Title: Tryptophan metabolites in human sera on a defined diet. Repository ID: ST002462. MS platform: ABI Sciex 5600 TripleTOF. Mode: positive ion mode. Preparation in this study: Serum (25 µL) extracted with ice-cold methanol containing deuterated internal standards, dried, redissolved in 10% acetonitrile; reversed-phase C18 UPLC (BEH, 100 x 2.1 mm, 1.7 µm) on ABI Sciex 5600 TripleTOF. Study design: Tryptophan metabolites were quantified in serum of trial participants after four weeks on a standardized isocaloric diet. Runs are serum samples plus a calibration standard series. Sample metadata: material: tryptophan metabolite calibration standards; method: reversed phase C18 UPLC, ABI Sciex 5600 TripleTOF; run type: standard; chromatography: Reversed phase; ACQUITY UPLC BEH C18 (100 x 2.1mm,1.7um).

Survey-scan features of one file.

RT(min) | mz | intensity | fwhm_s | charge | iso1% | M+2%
17.10 | 90.984 | 7.7e1 | 25 | - | - | -
17.10 | 148.103 | 7.4e1 | 32 | - | - | -
17.10 | 329.199 | 6.7e1 | 16 | - | - | -
17.14 | 359.346 | 2.0e2 | 21 | - | - | -
17.14 | 395.380 | 1.7e2 | 28 | - | - | -
17.14 | 157.100 | 1.5e2 | 74 | - | - | -
17.14 | 461.390 | 1.5e2 | 48 | - | - | -
17.14 | 373.279 | 1.5e2 | 14 | - | - | -
17.14 | 363.120 | 8.8e1 | 16 | - | - | -
17.14 | 477.378 | 5.9e1 | 25 | - | - | -
17.21 | 381.326 | 1.4e2 | 28 | - | - | -
17.21 | 171.097 | 1.2e2 | 39 | - | - | -
17.21 | 281.281 | 1.1e2 | 67 | - | - | -
17.21 | 207.197 | 1.1e2 | 25 | - | - | -
17.21 | 271.296 | 1.0e2 | 25 | - | - | -
17.21 | 219.133 | 9.7e1 | 23 | - | - | -
17.21 | 167.126 | 8.0e1 | 28 | - | - | -
17.25 | 234.118 | 2.2e2 | 44 | - | - | -
17.25 | 242.150 | 1.8e2 | 9 | - | - | -
17.25 | 342.198 | 1.6e2 | 30 | - | - | -
17.25 | 373.320 | 1.6e2 | 55 | - | - | -
17.25 | 242.313 | 1.5e2 | 53 | - | - | -
17.25 | 473.404 | 1.5e2 | 23 | - | - | -
17.25 | 267.152 | 1.5e2 | 37 | - | - | -
17.25 | 239.265 | 1.5e2 | 41 | - | - | -
17.25 | 265.136 | 1.5e2 | 41 | - | - | -
17.25 | 326.417 | 1.4e2 | 34 | - | - | -
17.25 | 293.244 | 1.4e2 | 37 | - | - | -
17.25 | 311.221 | 1.4e2 | 23 | - | - | -
17.25 | 227.227 | 1.3e2 | 23 | - | - | -
17.25 | 253.246 | 1.2e2 | 44 | - | - | -
17.25 | 293.208 | 9.6e1 | 32 | - | - | -
17.25 | 435.330 | 9.2e1 | 21 | - | - | -
17.25 | 321.277 | 7.9e1 | 30 | - | - | -
17.25 | 144.998 | 7.6e1 | 32 | - | - | -
17.25 | 267.300 | 7.2e1 | 18 | - | - | -
17.25 | 327.184 | 6.7e1 | 21 | - | - | -
17.29 | 488.432 | 1.2e2 | 21 | - | - | -
17.29 | 217.183 | 8.6e1 | 83 | - | - | -
17.33 | 464.435 | 1.2e2 | 25 | - | - | -
17.37 | 268.136 | 1.9e2 | 16 | - | - | -
17.37 | 229.168 | 1.4e2 | 9 | - | - | -
17.37 | 337.148 | 1.0e2 | 25 | - | - | -
17.37 | 273.133 | 9.7e1 | 21 | - | - | -
17.37 | 309.207 | 9.3e1 | 18 | - | - | -
17.37 | 204.162 | 8.3e1 | 25 | - | - | -
17.40 | 271.149 | 2.1e2 | 23 | - | - | -
17.40 | 213.138 | 1.9e2 | 16 | - | - | -
17.40 | 295.189 | 1.9e2 | 18 | - | - | -
17.40 | 327.241 | 1.8e2 | 21 | - | - | -
17.40 | 355.118 | 1.7e2 | 21 | - | - | -
17.40 | 220.140 | 1.6e2 | 21 | - | - | -
17.40 | 125.105 | 1.5e2 | 14 | - | - | -
17.40 | 309.241 | 1.4e2 | 21 | - | - | -
17.40 | 193.180 | 1.3e2 | 14 | - | - | -
17.40 | 357.334 | 1.1e2 | 23 | - | - | -
17.40 | 256.295 | 1.1e2 | 16 | - | - | -
17.40 | 277.214 | 1.1e2 | 14 | - | - | -
17.40 | 191.127 | 9.7e1 | 51 | - | - | -
17.40 | 239.156 | 9.4e1 | 37 | - | - | -
17.40 | 111.127 | 9.3e1 | 44 | - | - | -
17.40 | 195.196 | 9.1e1 | 23 | - | - | -
17.40 | 341.198 | 9.1e1 | 21 | - | - | -
17.40 | 184.908 | 8.9e1 | 46 | - | - | -
17.40 | 161.030 | 8.5e1 | 39 | - | - | -
17.40 | 170.113 | 8.1e1 | 14 | - | - | -
17.40 | 97.110 | 6.3e1 | 25 | - | - | -
17.40 | 61.052 | 5.1e1 | 21 | - | - | -
17.48 | 369.235 | 1.8e2 | 53 | - | - | -
17.48 | 283.151 | 1.5e2 | 18 | - | - | -
17.48 | 277.176 | 1.3e2 | 28 | - | - | -
17.48 | 384.375 | 1.3e2 | 12 | - | - | -
17.48 | 339.223 | 1.2e2 | 18 | - | - | -
17.48 | 309.169 | 1.2e2 | 21 | - | - | -
17.48 | 381.240 | 1.1e2 | 30 | - | - | -
17.48 | 165.108 | 1.1e2 | 53 | - | - | -
17.48 | 223.159 | 1.0e2 | 46 | - | - | -
17.48 | 139.053 | 9.7e1 | 34 | - | - | -
17.48 | 387.301 | 9.2e1 | 37 | - | - | -
17.48 | 177.074 | 9.0e1 | 18 | - | - | -
17.48 | 200.097 | 8.7e1 | 85 | - | - | -
17.48 | 195.146 | 8.5e1 | 25 | - | - | -
17.48 | 166.009 | 6.2e1 | 64 | - | - | -
17.52 | 223.122 | 1.1e2 | 46 | - | - | -
17.52 | 455.373 | 1.1e2 | 18 | - | - | -
17.52 | 133.943 | 7.8e1 | 14 | - | - | -
17.63 | 249.141 | 1.2e2 | 23 | - | - | -
17.63 | 201.098 | 9.6e1 | 28 | - | - | -
17.63 | 215.115 | 8.5e1 | 34 | - | - | -
17.71 | 221.142 | 2.1e2 | 16 | - | - | -
17.71 | 209.140 | 1.1e2 | 21 | - | - | -
17.71 | 192.159 | 1.0e2 | 32 | - | - | -
17.71 | 169.104 | 9.7e1 | 37 | - | - | -
17.71 | 151.145 | 9.5e1 | 25 | - | - | -
17.71 | 111.054 | 7.9e1 | 14 | - | - | -
17.71 | 149.073 | 7.2e1 | 16 | - | - | -
17.71 | 144.116 | 6.5e1 | 34 | - | - | -
17.75 | 97.962 | 2.1e2 | 55 | - | - | -
17.75 | 283.208 | 2.0e2 | 14 | - | - | -
17.75 | 115.104 | 1.7e2 | 21 | - | - | -
17.75 | 164.161 | 1.7e2 | 67 | - | - | -
17.75 | 213.136 | 1.7e2 | 55 | - | - | -
17.75 | 158.170 | 1.7e2 | 37 | - | - | -
17.75 | 399.348 | 1.5e2 | 16 | - | - | -
17.75 | 138.991 | 1.5e2 | 23 | - | - | -
17.75 | 101.972 | 1.5e2 | 28 | - | - | -
17.75 | 88.119 | 1.4e2 | 25 | - | - | -
17.75 | 117.970 | 1.3e2 | 41 | - | - | -
17.75 | 121.113 | 1.1e2 | 16 | - | - | -
17.75 | 373.147 | 1.1e2 | 16 | - | - | -
17.75 | 91.513 | 1.0e2 | 53 | - | - | -
17.75 | 307.188 | 9.8e1 | 25 | - | - | -
17.75 | 61.012 | 9.4e1 | 53 | - | - | -
17.75 | 99.958 | 9.4e1 | 64 | - | - | -
17.75 | 113.045 | 9.2e1 | 23 | - | - | -
17.75 | 102.964 | 8.8e1 | 18 | - | - | -
17.75 | 207.160 | 8.6e1 | 18 | - | - | -
17.75 | 245.129 | 8.3e1 | 28 | - | - | -
17.75 | 101.069 | 7.7e1 | 21 | - | - | -
17.75 | 149.108 | 7.5e1 | 28 | - | - | -
17.75 | 117.946 | 7.5e1 | 28 | - | - | -
17.75 | 185.005 | 7.3e1 | 28 | - | - | -
17.75 | 130.171 | 6.8e1 | 23 | - | - | -
17.75 | 97.074 | 6.6e1 | 23 | - | - | -
17.75 | 138.140 | 6.6e1 | 32 | - | - | -
17.75 | 52.009 | 6.5e1 | 25 | - | - | -
17.75 | 95.057 | 6.0e1 | 12 | - | - | -
17.75 | 110.070 | 6.0e1 | 30 | - | - | -
17.75 | 186.240 | 5.8e1 | 23 | - | - | -
17.79 | 367.347 | 2.2e2 | 39 | - | - | -
17.79 | 385.356 | 2.2e2 | 21 | - | - | -
17.79 | 383.343 | 2.2e2 | 18 | - | - | -
17.79 | 336.170 | 2.0e2 | 12 | - | - | -
17.79 | 430.300 | 2.0e2 | 14 | - | - | -
17.79 | 327.119 | 1.9e2 | 9 | - | - | -
17.79 | 420.374 | 1.8e2 | 14 | - | - | -
17.79 | 443.390 | 1.8e2 | 21 | - | - | -
17.79 | 239.265 | 1.8e2 | 14 | - | - | -
17.79 | 280.197 | 1.7e2 | 14 | - | - | -
17.79 | 183.122 | 1.5e2 | 18 | - | - | -
17.79 | 243.913 | 1.5e2 | 25 | - | - | -
17.79 | 257.279 | 1.4e2 | 9 | - | - | -
17.79 | 367.221 | 1.4e2 | 12 | - | - | -
17.79 | 123.094 | 1.3e2 | 14 | - | - | -
17.79 | 197.104 | 1.3e2 | 9 | - | - | -
17.79 | 130.978 | 1.3e2 | 32 | - | - | -
17.79 | 327.219 | 1.2e2 | 18 | - | - | -
17.79 | 241.135 | 1.2e2 | 25 | - | - | -
17.79 | 239.181 | 1.2e2 | 23 | - | - | -
17.79 | 112.966 | 1.1e2 | 34 | - | - | -
17.79 | 357.322 | 1.1e2 | 21 | - | - | -
17.79 | 235.233 | 1.1e2 | 32 | - | - | -
17.79 | 337.146 | 1.0e2 | 23 | - | - | -
17.79 | 141.998 | 9.4e1 | 51 | - | - | -
17.79 | 273.142 | 9.1e1 | 23 | - | - | -
17.79 | 223.194 | 8.9e1 | 37 | - | - | -
17.79 | 447.410 | 8.6e1 | 18 | - | - | -
17.79 | 116.154 | 8.0e1 | 16 | - | - | -
17.79 | 132.079 | 6.8e1 | 16 | - | - | -
17.83 | 266.203 | 8.9e1 | 23 | - | - | -
17.83 | 442.354 | 8.8e1 | 21 | - | - | -
17.83 | 110.019 | 6.5e1 | 44 | - | - | -
17.86 | 193.143 | 1.8e2 | 39 | - | - | -
17.86 | 293.209 | 1.8e2 | 18 | - | - | -
17.86 | 323.184 | 1.8e2 | 28 | - | - | -
17.86 | 381.331 | 1.7e2 | 16 | - | - | -
17.86 | 196.124 | 1.4e2 | 23 | - | - | -
17.86 | 245.106 | 1.4e2 | 9 | - | - | -
17.86 | 325.201 | 1.3e2 | 16 | - | - | -
17.86 | 490.424 | 1.3e2 | 14 | - | - | -
17.86 | 211.119 | 1.2e2 | 18 | - | - | -
17.86 | 327.180 | 1.2e2 | 25 | - | - | -
17.86 | 105.963 | 1.2e2 | 30 | - | - | -
17.86 | 373.322 | 1.1e2 | 16 | - | - | -
17.86 | 140.979 | 9.8e1 | 25 | - | - | -
17.86 | 93.076 | 9.4e1 | 25 | - | - | -
17.86 | 165.083 | 9.3e1 | 23 | - | - | -
17.86 | 224.122 | 9.2e1 | 16 | - | - | -
17.86 | 151.128 | 9.2e1 | 39 | - | - | -
17.86 | 351.349 | 8.4e1 | 28 | - | - | -
17.86 | 191.091 | 8.3e1 | 39 | - | - | -
17.86 | 297.206 | 7.9e1 | 23 | - | - | -
17.86 | 129.080 | 7.8e1 | 32 | - | - | -
17.86 | 172.078 | 6.5e1 | 23 | - | - | -
17.86 | 223.123 | 5.5e1 | 16 | - | - | -
17.90 | 57.938 | 4.1e1 | 16 | - | - | -
17.90 | 74.102 | 3.9e1 | 11 | - | - | -
17.94 | 195.146 | 1.0e2 | 23 | - | - | -
17.94 | 122.975 | 7.0e1 | 14 | - | - | -
17.94 | 73.052 | 3.5e1 | 16 | - | - | -
17.98 | 125.975 | 8.5e1 | 16 | - | - | -
18.06 | 218.135 | 1.9e2 | 23 | - | - | -
18.06 | 413.376 | 1.3e2 | 21 | - | - | -
18.06 | 171.100 | 1.2e2 | 41 | - | - | -
18.06 | 193.106 | 1.2e2 | 48 | - | - | -
18.06 | 268.138 | 1.2e2 | 16 | - | - | -
18.06 | 197.101 | 1.0e2 | 14 | - | - | -
18.06 | 186.137 | 7.4e1 | 21 | - | - | -
18.06 | 271.295 | 6.6e1 | 21 | - | - | -
18.06 | 225.106 | 5.3e1 | 25 | - | - | -
18.09 | 131.131 | 4.5e1 | 16 | - | - | -
18.09 | 83.066 | 4.0e1 | 23 | - | - | -
18.13 | 489.427 | 2.1e2 | 9 | - | - | -
18.13 | 469.389 | 1.7e2 | 11 | - | - | -
18.13 | 220.137 | 1.5e2 | 67 | - | - | -
18.13 | 369.346 | 1.5e2 | 16 | - | - | -
18.13 | 253.209 | 1.4e2 | 28 | - | - | -
18.13 | 241.133 | 1.4e2 | 18 | - | - | -
18.13 | 239.178 | 1.2e2 | 21 | - | - | -
18.13 | 141.010 | 1.2e2 | 18 | - | - | -
18.13 | 461.386 | 1.1e2 | 16 | - | - | -
18.13 | 151.091 | 1.1e2 | 32 | - | - | -
18.13 | 281.170 | 1.1e2 | 46 | - | - | -
18.13 | 155.124 | 1.0e2 | 41 | - | - | -
18.13 | 367.222 | 9.7e1 | 12 | - | - | -
18.13 | 147.129 | 8.7e1 | 64 | - | - | -
18.13 | 133.114 | 7.6e1 | 14 | - | - | -
18.13 | 371.366 | 7.2e1 | 16 | - | - | -
18.13 | 135.940 | 7.2e1 | 18 | - | - | -
18.13 | 84.952 | 7.1e1 | 46 | - | - | -
18.13 | 251.191 | 7.1e1 | 16 | - | - | -
18.13 | 155.087 | 6.8e1 | 18 | - | - | -
18.13 | 148.129 | 6.0e1 | 18 | - | - | -
18.17 | 393.256 | 2.2e2 | 9 | - | - | -
18.17 | 113.143 | 1.8e2 | 9 | - | - | -
18.17 | 487.423 | 1.5e2 | 11 | - | - | -
18.17 | 355.115 | 1.4e2 | 16 | - | - | -
18.17 | 338.382 | 1.4e2 | 21 | - | - | -
18.17 | 253.136 | 1.2e2 | 7 | - | - | -
18.17 | 429.373 | 1.0e2 | 16 | - | - | -
18.17 | 255.730 | 9.3e1 | 14 | - | - | -
18.17 | 316.217 | 7.9e1 | 11 | - | - | -
18.17 | 229.224 | 6.6e1 | 23 | - | - | -
18.17 | 151.143 | 6.3e1 | 16 | - | - | -
18.17 | 89.948 | 5.5e1 | 23 | - | - | -
18.21 | 229.168 | 1.8e2 | 18 | - | - | -
18.21 | 153.107 | 1.1e2 | 25 | - | - | -
18.21 | 371.353 | 8.8e1 | 14 | - | - | -
18.21 | 313.311 | 8.4e1 | 11 | - | - | -
18.21 | 224.097 | 7.8e1 | 28 | - | - | -
18.21 | 417.353 | 7.6e1 | 14 | - | - | -
18.21 | 293.174 | 6.1e1 | 9 | - | - | -
18.21 | 67.046 | 5.8e1 | 12 | - | - | -
18.21 | 115.086 | 4.6e1 | 34 | - | - | -
18.25 | 187.081 | 1.5e2 | 37 | - | - | -
18.25 | 181.104 | 1.1e2 | 67 | - | - | -
18.25 | 128.030 | 3.9e1 | 25 | - | - | -
18.32 | 140.108 | 7.3e1 | 28 | - | - | -
18.32 | 125.103 | 6.3e1 | 21 | - | - | -
18.36 | 385.362 | 1.3e2 | 16 | - | - | -
18.40 | 139.127 | 1.2e2 | 18 | - | - | -
18.40 | 52.009 | 5.0e1 | 11 | - | - | -
18.40 | 81.076 | 4.6e1 | 14 | - | - | -
18.44 | 201.097 | 1.0e2 | 37 | - | - | -
18.44 | 317.154 | 5.5e1 | 14 | - | - | -
18.44 | 127.974 | 5.4e1 | 25 | - | - | -
18.44 | 165.083 | 5.4e1 | 16 | - | - | -
18.48 | 54.036 | 1.3e2 | 16 | - | - | -
18.48 | 129.080 | 6.6e1 | 25 | - | - | -
18.52 | 384.367 | 1.8e2 | 7 | - | - | -
18.52 | 393.349 | 1.8e2 | 18 | - | - | -
18.52 | 442.355 | 9.8e1 | 32 | - | - | -
18.52 | 203.076 | 9.3e1 | 34 | - | - | -
18.52 | 131.131 | 7.3e1 | 30 | - | - | -
18.52 | 135.131 | 6.9e1 | 46 | - | - | -
18.52 | 95.059 | 4.2e1 | 18 | - | - | -
18.55 | 309.205 | 1.3e2 | 32 | - | - | -
18.55 | 245.110 | 1.3e2 | 14 | - | - | -
18.55 | 241.133 | 1.3e2 | 32 | - | - | -
18.55 | 258.128 | 1.2e2 | 39 | - | - | -
18.55 | 350.232 | 1.0e2 | 18 | - | - | -
18.55 | 199.193 | 1.0e2 | 25 | - | - | -
18.55 | 381.241 | 8.9e1 | 11 | - | - | -
18.55 | 359.359 | 8.6e1 | 39 | - | - | -
18.55 | 394.349 | 8.3e1 | 23 | - | - | -
18.55 | 353.237 | 7.6e1 | 11 | - | - | -
18.55 | 170.115 | 6.8e1 | 32 | - | - | -
18.55 | 177.075 | 6.8e1 | 32 | - | - | -
18.55 | 375.338 | 6.2e1 | 14 | - | - | -
18.59 | 393.267 | 1.6e2 | 21 | - | - | -
18.59 | 207.124 | 8.0e1 | 28 | - | - | -
18.59 | 195.141 | 5.5e1 | 18 | - | - | -
18.63 | 207.162 | 7.0e1 | 18 | - | - | -
18.63 | 127.125 | 5.9e1 | 16 | - | - | -
18.63 | 186.241 | 5.1e1 | 32 | - | - | -
18.67 | 171.167 | 1.0e2 | 25 | - | - | -
18.67 | 99.053 | 1.0e2 | 28 | - | - | -
18.67 | 139.090 | 8.0e1 | 90 | - | - | -
18.67 | 135.093 | 7.9e1 | 32 | - | - | -
18.67 | 137.109 | 7.4e1 | 32 | - | - | -
18.71 | 369.344 | 2.1e2 | 9 | - | - | -
18.71 | 94.072 | 1.6e2 | 25 | - | - | -
18.71 | 92.045 | 1.5e2 | 14 | - | - | -
18.71 | 283.298 | 1.3e2 | 32 | - | - | -
18.71 | 359.340 | 1.1e2 | 21 | - | - | -
18.71 | 109.094 | 1.1e2 | 12 | - | - | -
18.71 | 327.119 | 1.1e2 | 39 | - | - | -
18.71 | 237.176 | 9.0e1 | 16 | - | - | -
18.71 | 215.112 | 8.8e1 | 46 | - | - | -
18.71 | 229.169 | 8.6e1 | 23 | - | - | -
18.71 | 141.106 | 8.2e1 | 53 | - | - | -
18.71 | 153.071 | 8.0e1 | 23 | - | - | -
18.71 | 125.118 | 7.0e1 | 83 | - | - | -
18.71 | 59.053 | 7.0e1 | 9 | - | - | -
18.71 | 110.020 | 6.6e1 | 12 | - | - | -
18.71 | 116.082 | 5.6e1 | 21 | - | - | -
18.71 | 100.084 | 5.6e1 | 21 | - | - | -
18.71 | 86.066 | 4.8e1 | 28 | - | - | -
18.75 | 267.189 | 1.0e2 | 23 | - | - | -
18.75 | 90.984 | 9.4e1 | 110 | - | - | -
18.78 | 367.346 | 2.0e2 | 14 | - | - | -
18.78 | 300.182 | 2.0e2 | 37 | - | - | -
18.78 | 167.052 | 2.0e2 | 18 | - | - | -
18.78 | 283.210 | 1.9e2 | 18 | - | - | -
18.78 | 489.422 | 1.9e2 | 25 | - | - | -
18.78 | 373.320 | 1.8e2 | 25 | - | - | -
18.78 | 487.425 | 1.7e2 | 14 | - | - | -
18.78 | 357.191 | 1.7e2 | 34 | - | - | -
18.78 | 365.185 | 1.7e2 | 37 | - | - | -
18.78 | 213.135 | 1.6e2 | 34 | - | - | -
18.78 | 197.103 | 1.5e2 | 14 | - | - | -
18.78 | 237.138 | 1.5e2 | 74 | - | - | -
18.78 | 229.226 | 1.5e2 | 16 | - | - | -
18.78 | 393.259 | 1.5e2 | 18 | - | - | -
18.78 | 385.231 | 1.4e2 | 21 | - | - | -
18.78 | 157.101 | 1.3e2 | 28 | - | - | -
18.78 | 163.128 | 1.3e2 | 44 | - | - | -
18.78 | 211.193 | 1.2e2 | 16 | - | - | -
18.78 | 280.196 | 1.2e2 | 21 | - | - | -
18.78 | 271.183 | 1.2e2 | 32 | - | - | -
18.78 | 265.137 | 1.1e2 | 23 | - | - | -
18.78 | 165.109 | 1.1e2 | 18 | - | - | -
18.78 | 257.278 | 1.1e2 | 44 | - | - | -
18.78 | 240.121 | 1.1e2 | 25 | - | - | -
18.78 | 313.312 | 1.0e2 | 39 | - | - | -
18.78 | 235.233 | 9.9e1 | 55 | - | - | -
18.78 | 341.200 | 8.6e1 | 14 | - | - | -
18.78 | 399.360 | 8.4e1 | 30 | - | - | -
18.78 | 240.224 | 7.9e1 | 41 | - | - | -
18.78 | 339.384 | 7.3e1 | 16 | - | - | -
18.78 | 151.129 | 6.5e1 | 14 | - | - | -
18.86 | 338.385 | 2.0e2 | 16 | - | - | -
18.86 | 113.143 | 1.9e2 | 18 | - | - | -
18.86 | 311.185 | 1.9e2 | 16 | - | - | -
18.86 | 295.188 | 1.9e2 | 39 | - | - | -
18.86 | 220.138 | 1.8e2 | 48 | - | - | -
18.86 | 251.156 | 1.7e2 | 21 | - | - | -
18.86 | 226.978 | 1.6e2 | 23 | - | - | -
18.86 | 325.203 | 1.5e2 | 28 | - | - | -
18.86 | 323.188 | 1.5e2 | 41 | - | - | -
18.86 | 429.373 | 1.4e2 | 14 | - | - | -
18.86 | 384.377 | 1.4e2 | 21 | - | - | -
18.86 | 191.126 | 1.3e2 | 28 | - | - | -
18.86 | 297.169 | 1.2e2 | 18 | - | - | -
18.86 | 257.166 | 1.2e2 | 32 | - | - | -
18.86 | 150.042 | 1.1e2 | 28 | - | - | -
18.86 | 255.149 | 1.1e2 | 30 | - | - | -
18.86 | 281.282 | 1.1e2 | 23 | - | - | -
18.86 | 161.032 | 1.0e2 | 30 | - | - | -
18.86 | 116.154 | 9.7e1 | 34 | - | - | -
18.86 | 102.137 | 9.4e1 | 28 | - | - | -
18.86 | 207.197 | 8.3e1 | 51 | - | - | -
18.86 | 269.242 | 8.1e1 | 30 | - | - | -
18.86 | 224.097 | 7.8e1 | 18 | - | - | -
18.86 | 281.207 | 7.2e1 | 16 | - | - | -
18.86 | 265.172 | 7.1e1 | 23 | - | - | -
18.86 | 332.159 | 7.0e1 | 21 | - | - | -
18.86 | 83.057 | 6.5e1 | 21 | - | - | -
18.86 | 189.150 | 5.6e1 | 21 | - | - | -
18.90 | 269.168 | 1.3e2 | 37 | - | - | -
18.90 | 225.138 | 1.2e2 | 30 | - | - | -
18.90 | 316.218 | 7.6e1 | 18 | - | - | -
18.98 | 271.218 | 1.1e2 | 21 | - | - | -
18.98 | 297.279 | 9.6e1 | 23 | - | - | -
18.98 | 117.082 | 9.4e1 | 23 | - | - | -
18.98 | 217.181 | 9.1e1 | 16 | - | - | -
18.98 | 133.041 | 7.2e1 | 30 | - | - | -
19.01 | 125.106 | 1.5e2 | 39 | - | - | -
19.01 | 235.158 | 1.2e2 | 25 | - | - | -
19.01 | 395.381 | 1.1e2 | 44 | - | - | -
19.01 | 97.073 | 9.4e1 | 64 | - | - | -
19.01 | 57.056 | 9.1e1 | 21 | - | - | -
19.01 | 185.111 | 8.8e1 | 23 | - | - | -
19.01 | 123.128 | 8.2e1 | 32 | - | - | -
19.01 | 56.015 | 7.0e1 | 69 | - | - | -
19.01 | 52.009 | 6.2e1 | 25 | - | - | -
19.05 | 301.176 | 2.2e2 | 9 | - | - | -
19.05 | 199.117 | 2.1e2 | 51 | - | - | -
19.05 | 169.104 | 2.0e2 | 16 | - | - | -
19.05 | 291.189 | 1.9e2 | 14 | - | - | -
19.05 | 179.126 | 1.7e2 | 18 | - | - | -
19.05 | 351.348 | 1.2e2 | 18 | - | - | -
19.05 | 95.093 | 1.2e2 | 21 | - | - | -
19.05 | 119.098 | 1.0e2 | 34 | - | - | -
19.05 | 151.091 | 8.4e1 | 21 | - | - | -
19.05 | 158.134 | 7.9e1 | 41 | - | - | -
19.09 | 385.358 | 2.2e2 | 14 | - | - | -
19.09 | 70.997 | 1.9e2 | 51 | - | - | -
19.09 | 91.021 | 1.6e2 | 23 | - | - | -
19.09 | 239.265 | 1.3e2 | 25 | - | - | -
